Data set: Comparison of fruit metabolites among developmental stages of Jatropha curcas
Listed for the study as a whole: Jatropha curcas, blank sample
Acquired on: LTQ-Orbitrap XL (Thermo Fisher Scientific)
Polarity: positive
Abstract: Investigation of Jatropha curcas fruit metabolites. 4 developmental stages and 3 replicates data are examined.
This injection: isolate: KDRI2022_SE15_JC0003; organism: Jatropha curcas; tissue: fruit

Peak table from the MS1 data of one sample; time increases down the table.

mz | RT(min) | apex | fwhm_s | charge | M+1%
102.091 | 19.95 | 2.7e6 | 16 | - | -
605.150 | 20.04 | 2.3e6 | 9 | 1 | 32
299.076 | 20.04 | 1.4e6 | 9 | 1 | 14
965.090 | 20.04 | 5.0e5 | 11 | 1 | 44
437.108 | 20.07 | 7.9e5 | 9 | 1 | 20
158.003 | 20.10 | 1.6e6 | 11 | - | -
801.078 | 20.24 | 7.9e6 | 25 | 1 | 39
988.127 | 20.27 | 2.2e6 | 23 | 1 | 47
205.134 | 20.30 | 8.7e5 | 9 | 1 | 13
102.091 | 20.39 | 2.9e6 | 16 | - | -
957.084 | 20.42 | 2.8e6 | 12 | 1 | 43
1144.133 | 20.42 | 1.3e6 | 14 | 1 | 53
939.074 | 20.42 | 7.8e5 | 12 | 1 | 45
158.003 | 20.54 | 1.8e6 | 7 | - | -
449.108 | 20.56 | 2.0e7 | 10 | 1 | 24
102.091 | 20.65 | 2.6e6 | 9 | - | -
1122.127 | 20.65 | 5.3e5 | 21 | 1 | 57
784.071 | 20.68 | 1.0e6 | 25 | 1 | 26
102.091 | 20.80 | 2.8e6 | 11 | - | -
158.003 | 20.80 | 2.2e6 | 23 | - | -
102.091 | 20.86 | 2.7e6 | 5 | - | -
1184.128 | 20.86 | 7.6e5 | 14 | 1 | 58
111.117 | 20.86 | 7.3e5 | 5 | - | -
997.079 | 20.89 | 3.2e6 | 14 | 1 | 51
449.108 | 20.95 | 9.7e6 | 10 | 1 | 23
129.127 | 20.95 | 1.5e6 | 10 | - | -
158.003 | 20.97 | 1.7e6 | 8 | - | -
986.111 | 21.06 | 3.1e6 | 43 | 1 | 46
102.091 | 21.06 | 3.0e6 | 17 | - | -
781.052 | 21.17 | 1.9e6 | 38 | 1 | 40
619.093 | 21.28 | 1.5e6 | 10 | 1 | 29
799.063 | 21.34 | 1.5e7 | 38 | 1 | 39
102.091 | 21.50 | 2.6e6 | 7 | - | -
491.119 | 21.50 | 1.3e6 | 10 | 1 | 23
102.091 | 21.55 | 2.8e6 | 19 | - | -
413.182 | 21.58 | 2.9e6 | 8 | 2 | 48
997.079 | 21.61 | 1.1e6 | 13 | 1 | 47
398.176 | 21.70 | 4.6e6 | 9 | 2 | 46
158.003 | 21.70 | 1.9e6 | 7 | - | -
430.174 | 21.84 | 7.9e6 | 9 | 2 | 49
